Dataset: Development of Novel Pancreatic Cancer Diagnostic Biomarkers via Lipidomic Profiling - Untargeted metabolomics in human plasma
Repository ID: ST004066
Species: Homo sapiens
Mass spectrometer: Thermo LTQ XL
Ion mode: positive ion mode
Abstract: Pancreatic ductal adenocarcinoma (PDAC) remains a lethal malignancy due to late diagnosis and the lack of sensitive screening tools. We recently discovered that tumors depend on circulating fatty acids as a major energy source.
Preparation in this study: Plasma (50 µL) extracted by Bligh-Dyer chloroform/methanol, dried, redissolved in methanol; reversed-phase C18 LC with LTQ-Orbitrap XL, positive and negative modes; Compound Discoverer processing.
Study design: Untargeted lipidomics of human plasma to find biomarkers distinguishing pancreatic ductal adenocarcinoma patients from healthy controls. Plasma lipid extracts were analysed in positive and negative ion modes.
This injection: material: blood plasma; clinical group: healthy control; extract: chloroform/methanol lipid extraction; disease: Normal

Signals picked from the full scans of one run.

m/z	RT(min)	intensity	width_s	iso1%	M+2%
185.116	8.37	1.6e5	6	-	-
258.278	8.38	1.1e6	44	18	-
313.272	8.38	1.4e5	8	-	-
149.116	8.39	2.0e5	27	-	-
260.192	8.42	3.1e5	47	-	-
276.215	8.42	1.7e5	19	-	-
272.293	8.42	1.3e5	3	-	-
638.569	8.47	1.7e5	6	-	-
773.649	8.53	3.5e5	9	48	-
259.189	8.58	2.0e6	47	-	-
279.158	8.58	1.6e5	17	-	-
391.282	8.59	2.4e5	27	-	-
647.456	8.61	3.1e5	7	-	-
115.014	8.61	1.9e5	4	-	-
143.045	8.62	4.2e5	9	-	-
799.665	8.68	3.0e5	18	-	-
508.543	8.75	1.5e6	11	39	-
157.082	8.80	3.1e5	20	-	-
281.171	8.82	7.1e5	23	-	-
466.496	8.85	2.9e5	7	-	-
391.282	8.85	2.1e5	13	-	-
276.215	8.89	1.6e5	8	-	-
149.116	8.89	1.6e5	6	-	-
272.293	8.90	5.4e5	14	-	-
813.681	9.00	4.3e5	30	-	-
787.665	9.00	3.8e5	13	53	-
157.061	9.07	1.9e5	5	-	-
100.998	9.08	1.7e5	10	-	-
185.092	9.10	6.8e5	17	-	-
143.045	9.10	4.5e5	18	-	-
115.014	9.11	2.1e5	15	-	-
157.065	9.12	1.8e5	8	-	-
171.098	9.20	1.7e5	30	-	-
814.684	9.31	2.4e5	28	-	-
149.116	9.31	1.3e5	5	-	-
463.445	9.42	4.0e5	12	-	-
272.293	9.43	2.3e5	31	-	-
149.116	9.49	1.9e5	12	-	-
279.157	9.49	1.5e5	3	-	-
195.035	9.56	3.3e5	307	-	-
